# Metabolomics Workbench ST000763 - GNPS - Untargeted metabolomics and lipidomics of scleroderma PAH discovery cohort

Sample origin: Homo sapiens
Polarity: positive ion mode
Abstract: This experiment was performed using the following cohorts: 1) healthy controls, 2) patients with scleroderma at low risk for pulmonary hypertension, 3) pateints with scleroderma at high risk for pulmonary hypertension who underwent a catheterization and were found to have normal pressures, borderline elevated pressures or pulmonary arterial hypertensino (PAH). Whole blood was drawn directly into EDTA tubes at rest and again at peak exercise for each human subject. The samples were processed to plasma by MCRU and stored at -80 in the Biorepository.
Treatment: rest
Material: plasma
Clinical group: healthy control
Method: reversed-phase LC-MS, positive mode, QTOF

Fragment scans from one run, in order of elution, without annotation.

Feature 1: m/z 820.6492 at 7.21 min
top at m/z 184.0731,762.5972.
high at m/z 580.5373.
mid at m/z 579.5302,721.5539.
low at m/z 679.5652,720.5510,760.5092,761.5314.

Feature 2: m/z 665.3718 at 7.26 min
top at m/z 623.3212.
high at m/z 567.2645,605.3098,665.3752.
mid at m/z 159.0809,215.1432,271.2096,279.1182,335.1777,361.0931,511.1997.
low at m/z 131.0863,144.0564,147.0848,159.0177,177.0913,187.1101,223.0496,241.0588,243.1715,259.0781,279.0966,297.1315,305.0391,315.1291,315.1381,381.0675,417.1595,503.2761,541.3451,549.2419,623.3698,648.4133.

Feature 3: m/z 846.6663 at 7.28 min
top at m/z 788.6138.
mid at m/z 184.0734.

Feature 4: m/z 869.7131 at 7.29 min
top at m/z 811.6645.
mid at m/z 184.0730,869.7172.

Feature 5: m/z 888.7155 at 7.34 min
top at m/z 789.6147.
high at m/z 788.6151.
mid at m/z 184.0730.
low at m/z 784.5193,787.6019,815.6306,828.5673,829.5473,844.5789.

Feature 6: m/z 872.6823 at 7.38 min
top at m/z 814.6302.
mid at m/z 184.0730.
low at m/z 813.5701.

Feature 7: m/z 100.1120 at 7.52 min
top at m/z 55.0582,83.0880,100.1147.
low at m/z 53.0424,54.8913.

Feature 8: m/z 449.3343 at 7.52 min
top at m/z 419.3113.
mid at m/z 59.0632,162.9489,262.2517,410.3066,419.8050,449.3342.
low at m/z 86.0992,104.1078,118.9214,184.0722,222.0175,350.3335.

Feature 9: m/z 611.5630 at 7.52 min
top at m/z 576.5057.
high at m/z 313.2740,314.2769,338.2769.
mid at m/z 312.2623,337.2747,339.2872,340.2910,594.5161.
low at m/z 245.2260,263.2372,264.2388,311.2576,551.4362,575.5046.

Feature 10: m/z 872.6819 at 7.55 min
top at m/z 814.6207.
high at m/z 184.0733.
low at m/z 124.9977,309.2729,687.6175,689.5567,773.6661,789.6312,799.6450,813.5485,813.5812,842.6082,869.8386.

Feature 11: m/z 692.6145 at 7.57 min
top at m/z 692.6133.
high at m/z 100.1132.
low at m/z 83.0887,263.2597,271.2475,551.3124,577.5196,607.3951,632.4730,690.3886.

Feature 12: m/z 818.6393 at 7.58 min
top at m/z 818.6274.
high at m/z 760.5800.
mid at m/z 184.0718.
low at m/z 156.1106,185.0733,186.0750,371.2302,510.8402,598.5930,616.5986,633.5825,635.5227,758.5007,759.5199,759.5799,759.5916,762.5741,762.6176,789.0870,789.1115,799.6669,800.6713,801.6744,813.6754,814.6420,814.7006.

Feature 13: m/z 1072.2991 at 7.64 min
top at m/z 1072.2919.
mid at m/z 281.0529,355.0661,371.1030,429.0879,445.1046,503.1045,1037.2821.
low at m/z 207.0351,297.0820,340.9992,341.0279,519.1386,577.1307.

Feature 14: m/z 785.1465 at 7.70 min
top at m/z 184.0729.
high at m/z 782.5642.
mid at m/z 125.0079,478.3396,750.5795,759.5754,760.5812.
low at m/z 604.5926.

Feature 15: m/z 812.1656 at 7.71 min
top at m/z 184.0729,787.6690,788.6710,809.6480,810.6556,812.1600.
mid at m/z 626.5799,627.5831,628.5880,652.5915,653.5940,750.5768,751.5803,752.5861,776.5897,777.5955.
low at m/z 86.0987,125.0001,185.0768,604.5832,612.5970,630.6138,631.6186,652.6215,653.6175,750.6074,753.5661,776.6263,782.6345,796.6920.

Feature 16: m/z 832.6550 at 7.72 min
top at m/z 832.6553.
mid at m/z 184.0726,652.6230,670.6326,774.6351.
low at m/z 282.2727,389.3072,612.6039,630.6121,634.6033,649.5131,691.5861,691.6078,733.5856,773.5006,773.5357,774.5723,792.5876,803.1254,814.6937,829.9922.

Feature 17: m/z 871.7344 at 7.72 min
top at m/z 813.6828.
mid at m/z 184.0737,871.7247.
low at m/z 811.6582,812.5562.

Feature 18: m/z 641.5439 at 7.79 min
top at m/z 59.0635.
mid at m/z 100.1182,340.2921,623.6033.

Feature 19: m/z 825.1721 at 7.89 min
top at m/z 641.6028,765.5947.
high at m/z 184.0725,813.6812,814.6830.
mid at m/z 640.5996,642.5936,764.5872,766.5782,776.5864,777.5939,823.6665.
low at m/z 653.6120,766.6113,776.6212,795.6385,811.6666,812.6257,822.0368.

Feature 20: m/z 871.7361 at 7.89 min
top at m/z 813.6805.
mid at m/z 184.0726,871.7316.
low at m/z 811.6559,812.5704.

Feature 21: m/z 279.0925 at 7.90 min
top at m/z 98.9768,279.0913.
high at m/z 149.0234,158.9965,159.0330,201.0461.
mid at m/z 219.0535,219.0923.
low at m/z 54.9892,65.0404,71.9532,77.0405,121.0280,123.0008,129.0696,152.0611,158.0140,171.0379,173.0494,173.0560,177.0493,183.0335,205.0839,219.0152,237.1320,237.1737.

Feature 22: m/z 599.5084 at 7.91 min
top at m/z 599.5126.
mid at m/z 59.0631.
low at m/z 564.5024.

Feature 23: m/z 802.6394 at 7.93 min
top at m/z 184.0730.
high at m/z 185.0759.
mid at m/z 125.0000,784.6763,800.1211.
low at m/z 86.0980.

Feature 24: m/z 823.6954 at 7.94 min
top at m/z 764.5901.
high at m/z 640.5981.
low at m/z 821.0294.

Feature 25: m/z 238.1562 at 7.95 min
top at m/z 154.0917,196.1117,196.1462.
high at m/z 84.0826,98.9745,113.0348.
mid at m/z 87.0409,95.0269,112.0489,221.1523.

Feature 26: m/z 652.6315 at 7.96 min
top at m/z 652.6302.
mid at m/z 59.0647,337.2717,355.2835,355.3191,379.2854,553.5648,617.5433,634.6082.
low at m/z 100.1165,263.2389,353.2686,435.3524,437.3645,465.3865,491.4227,519.4313,519.4545,535.5211,547.4462,547.4690,576.5783,594.5898,617.5161,617.5748,635.4048,635.5444.

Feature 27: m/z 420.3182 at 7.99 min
top at m/z 420.3211.
mid at m/z 162.9451,222.0134,264.2714,313.0055,325.0372,411.3096.
low at m/z 100.1132,184.0738,250.2530,276.1613,281.0165,288.2061,294.9785,313.0233,319.2040,403.1371,403.1555,411.3356.

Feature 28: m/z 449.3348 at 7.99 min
top at m/z 449.3365.
high at m/z 59.0643.
mid at m/z 419.3247.
low at m/z 350.3369,366.2128,419.3030,420.3210.

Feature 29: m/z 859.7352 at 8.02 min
top at m/z 801.6809.
mid at m/z 184.0735.
low at m/z 760.5858,786.5883.

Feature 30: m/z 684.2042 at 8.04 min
top at m/z 684.2003.
mid at m/z 221.0806,341.0159,355.0700,429.0847.
low at m/z 147.0655,207.0308,266.9962,281.0532,295.1026,400.9698,429.1080,489.0688,667.1635,682.0062.

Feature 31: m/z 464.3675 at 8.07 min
top at m/z 74.0991,343.0161,447.1177,464.3723.
high at m/z 434.3217,434.3385.
mid at m/z 100.1142,162.9435,171.1305,280.1314,381.2088,404.2292,413.8230,431.0770,431.0923,433.8330.
low at m/z 102.1315,147.0630,184.0807,221.1424,223.0713,264.1272,342.0181.

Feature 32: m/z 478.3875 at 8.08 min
top at m/z 88.1132,478.3856.
mid at m/z 88.0772,460.1887.
low at m/z 149.0212,297.1207,391.3022,427.8250,427.8383,450.2123.

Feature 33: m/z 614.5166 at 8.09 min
top at m/z 614.5162.
mid at m/z 100.1134.
low at m/z 83.0896,133.0849,281.0038,281.0246,295.0292,299.2253,309.0348,313.2459,313.2772,314.2810,315.2744,327.2547,340.2956,341.2876,425.3583,429.2284,453.3840,453.4014,481.4086,509.4569,563.3350,563.3618,579.3766,579.5065,579.5347,597.4012,597.4634.

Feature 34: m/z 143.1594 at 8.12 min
top at m/z 59.0629,101.1085.
high at m/z 84.0826,102.0939.
mid at m/z 60.0470,60.0888,125.1357.

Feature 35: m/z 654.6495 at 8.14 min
top at m/z 654.6530.
high at m/z 619.5690.
mid at m/z 100.1139,281.2628,609.5900,618.6155,636.6021.
low at m/z 184.0733,262.2563.

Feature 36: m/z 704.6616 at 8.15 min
top at m/z 184.0732,704.6577.
mid at m/z 59.0679,185.0748,359.2843,399.3253,687.5523,687.5835.
low at m/z 59.0608,185.0671,409.3287.

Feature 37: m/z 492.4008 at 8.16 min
top at m/z 102.1275,363.1744,475.3002,492.3956.
high at m/z 100.1141,101.1161,251.0463,307.0958,307.1108,419.2414.
mid at m/z 84.0901,369.0260,411.0968,457.1747,475.1787.

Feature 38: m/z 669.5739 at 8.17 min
top at m/z 59.0627,340.2882,651.6188,651.6462.

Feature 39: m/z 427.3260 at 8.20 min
top at m/z 427.3277.
mid at m/z 162.9448,264.2691,418.3214.
low at m/z 86.0965,100.1148,101.1156,118.9142,118.9223,136.9334,185.1199,222.0094,222.0203,286.1923,295.2081,339.0422,354.2193,376.3816,406.3402.

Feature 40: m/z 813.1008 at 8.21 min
top at m/z 184.0744.
mid at m/z 185.0723,264.2751,632.6431,654.6245,751.5817,778.5966,786.5799,787.6061,788.6025,794.6758,809.5921,810.5701,810.5842,810.6371,810.6518.
low at m/z 278.2823,794.6931.
